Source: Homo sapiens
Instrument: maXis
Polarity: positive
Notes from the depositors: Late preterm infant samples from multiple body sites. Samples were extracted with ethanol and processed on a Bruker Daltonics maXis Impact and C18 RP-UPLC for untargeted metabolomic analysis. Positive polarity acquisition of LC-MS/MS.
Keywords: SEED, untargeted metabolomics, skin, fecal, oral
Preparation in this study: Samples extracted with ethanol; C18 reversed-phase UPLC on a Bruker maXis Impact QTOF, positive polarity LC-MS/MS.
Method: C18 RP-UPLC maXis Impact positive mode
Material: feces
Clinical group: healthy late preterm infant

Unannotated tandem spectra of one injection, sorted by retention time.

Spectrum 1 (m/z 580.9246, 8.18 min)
[108.089:22],
[117.093:100],
[123.117:24],
[157.104:36],
[175.109:23],
[175.135:61],
[233.181:46],
[267.159:23],
[291.220:20],
[313.204:45],
[331.216:21],
[371.237:39],
[389.256:53],
[429.296:35],
[447.300:44],
[505.337:32],
[563.379:31],
[577.375:23],
[577.886:59],
[578.403:39],
[579.314:41],
[579.361:47]

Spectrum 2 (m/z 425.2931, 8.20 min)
[95.087:1],
[107.088:1],
[121.106:1],
[123.010:1],
[133.094:1],
[134.985:1],
[141.022:1],
[145.103:1],
[147.114:1],
[152.996:3],
[162.981:4],
[180.993:6],
[198.998:1],
[425.293:100]

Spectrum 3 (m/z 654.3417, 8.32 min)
[125.001:2],
[133.089:2],
[323.091:3],
[337.030:5],
[337.109:100],
[338.113:30],
[339.116:5],
[367.119:2],
[383.286:3],
[393.089:9],
[445.320:4],
[489.339:3],
[525.186:7],
[581.251:43],
[582.258:13],
[583.257:3],
[637.313:32],
[638.320:17],
[639.322:3],
[651.444:9],
[652.407:39]

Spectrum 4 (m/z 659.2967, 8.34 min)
[89.057:3],
[125.003:9],
[133.088:9],
[169.028:7],
[177.114:4],
[257.080:4],
[503.300:3],
[643.471:3],
[644.458:3],
[656.414:5],
[656.468:4],
[657.402:5],
[657.466:23],
[659.297:100]

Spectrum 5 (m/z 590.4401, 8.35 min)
[87.046:20],
[117.093:100],
[133.089:23],
[143.037:53],
[157.125:19],
[171.033:26],
[175.136:51],
[180.991:33],
[233.092:22],
[233.178:27],
[245.106:47],
[295.155:22],
[323.152:43],
[379.214:65],
[397.226:86],
[401.293:23],
[411.368:31],
[533.256:54],
[586.868:35],
[587.382:58],
[587.864:28],
[588.414:19]

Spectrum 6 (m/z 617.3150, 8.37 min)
[179.071:13],
[259.037:13],
[269.139:22],
[275.032:7],
[315.100:26],
[331.097:7],
[331.957:9],
[351.967:7],
[389.172:7],
[393.977:17],
[413.982:14],
[415.976:11],
[455.991:18],
[475.999:21],
[477.995:31],
[540.013:97],
[543.239:8],
[558.023:32],
[561.253:12],
[613.928:12],
[614.435:7],
[617.314:100]

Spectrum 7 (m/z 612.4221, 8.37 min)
[99.083:1],
[117.093:4],
[133.090:1],
[175.135:2],
[180.993:4],
[233.177:2],
[265.125:2],
[269.137:3],
[283.265:2],
[315.103:2],
[389.252:1],
[417.246:1],
[447.297:1],
[505.340:1],
[561.250:1],
[608.883:5],
[609.345:6],
[609.389:6],
[609.905:2],
[610.347:2],
[610.408:2],
[612.422:100]

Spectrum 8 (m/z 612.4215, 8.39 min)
[89.060:1],
[117.092:3],
[175.138:2],
[180.991:2],
[209.059:4],
[259.035:2],
[265.124:3],
[269.138:2],
[275.034:1],
[283.270:1],
[315.097:2],
[389.258:1],
[417.243:2],
[447.301:1],
[505.338:1],
[563.381:1],
[608.883:6],
[609.342:7],
[609.380:8],
[609.907:3],
[610.345:4],
[612.422:100]

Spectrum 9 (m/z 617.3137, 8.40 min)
[179.071:12],
[259.038:12],
[269.140:22],
[315.101:29],
[316.107:6],
[331.098:7],
[331.958:7],
[351.966:7],
[389.175:13],
[393.974:17],
[401.294:6],
[413.978:11],
[415.979:14],
[455.993:15],
[475.998:19],
[477.995:33],
[540.013:79],
[558.022:27],
[561.251:9],
[613.926:8],
[615.446:7],
[617.313:100]

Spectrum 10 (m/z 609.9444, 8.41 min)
[117.094:6],
[157.106:3],
[180.991:7],
[209.062:5],
[265.123:4],
[323.090:8],
[367.116:6],
[383.282:4],
[389.254:3],
[401.291:7],
[411.143:4],
[417.244:5],
[427.306:3],
[445.319:11],
[455.174:3],
[489.345:6],
[505.342:4],
[533.374:4],
[577.399:4],
[603.415:4],
[607.411:4],
[608.380:100]

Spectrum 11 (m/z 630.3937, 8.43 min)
[85.103:3],
[125.001:7],
[169.027:5],
[325.204:3],
[367.118:5],
[383.280:3],
[411.143:6],
[445.318:7],
[455.171:4],
[471.335:3],
[489.344:7],
[533.372:6],
[543.225:4],
[551.302:3],
[577.397:6],
[587.249:4],
[595.335:4],
[603.410:4],
[621.427:8],
[627.426:4],
[628.423:5],
[630.393:100]

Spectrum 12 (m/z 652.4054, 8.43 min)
[125.002:3],
[169.029:3],
[337.109:100],
[338.112:18],
[355.077:5],
[367.118:3],
[411.142:3],
[445.315:2],
[455.170:3],
[489.341:3],
[515.361:3],
[519.262:3],
[533.370:6],
[543.220:3],
[559.391:2],
[577.403:5],
[619.370:2],
[621.424:3],
[649.458:5],
[649.485:6],
[650.438:4],
[652.403:61]
